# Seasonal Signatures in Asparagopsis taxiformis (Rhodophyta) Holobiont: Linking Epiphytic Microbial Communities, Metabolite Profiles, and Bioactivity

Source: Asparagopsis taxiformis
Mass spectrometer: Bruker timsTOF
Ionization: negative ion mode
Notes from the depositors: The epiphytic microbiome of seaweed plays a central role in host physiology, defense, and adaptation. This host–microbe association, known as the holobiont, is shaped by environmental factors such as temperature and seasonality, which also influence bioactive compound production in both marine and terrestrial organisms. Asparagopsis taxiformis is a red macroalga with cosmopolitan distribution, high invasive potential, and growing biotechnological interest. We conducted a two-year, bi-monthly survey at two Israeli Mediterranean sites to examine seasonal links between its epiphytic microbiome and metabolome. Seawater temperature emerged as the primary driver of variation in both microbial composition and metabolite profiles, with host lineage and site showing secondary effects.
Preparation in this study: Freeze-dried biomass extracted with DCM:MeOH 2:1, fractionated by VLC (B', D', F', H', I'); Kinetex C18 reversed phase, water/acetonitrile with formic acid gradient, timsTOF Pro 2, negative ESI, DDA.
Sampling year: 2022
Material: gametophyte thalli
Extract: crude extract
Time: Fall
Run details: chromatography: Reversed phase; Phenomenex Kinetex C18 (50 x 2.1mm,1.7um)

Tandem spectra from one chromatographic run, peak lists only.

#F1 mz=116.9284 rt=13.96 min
m/z|Intensität
100.9267|508
116.9289|1000

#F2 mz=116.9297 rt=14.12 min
m/z|Intensität
100.9271|306
116.9285|1000

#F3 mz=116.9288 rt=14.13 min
m/z|Intensität
100.9264|451
116.9284|1000

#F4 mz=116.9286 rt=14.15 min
m/z|Intensität
100.9266|490
116.9286|1000

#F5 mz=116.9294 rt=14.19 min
m/z|Intensität
100.9255|795
116.9285|1000

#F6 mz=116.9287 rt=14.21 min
m/z|Intensität
100.9270|349
116.9286|1000

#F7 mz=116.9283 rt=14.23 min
m/z|Intensität
100.9265|332
116.9291|1000

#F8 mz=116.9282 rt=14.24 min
m/z|Intensität
100.9267|531
116.9291|1000

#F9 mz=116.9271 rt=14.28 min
m/z|Intensität
100.9264|806
116.9286|1000

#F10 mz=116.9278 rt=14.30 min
m/z|Intensität
100.9260|423
116.9283|1000

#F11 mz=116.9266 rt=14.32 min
m/z|Intensität
100.9248|157
116.9290|1000

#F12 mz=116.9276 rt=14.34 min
m/z|Intensität
100.9258|394
116.9290|1000
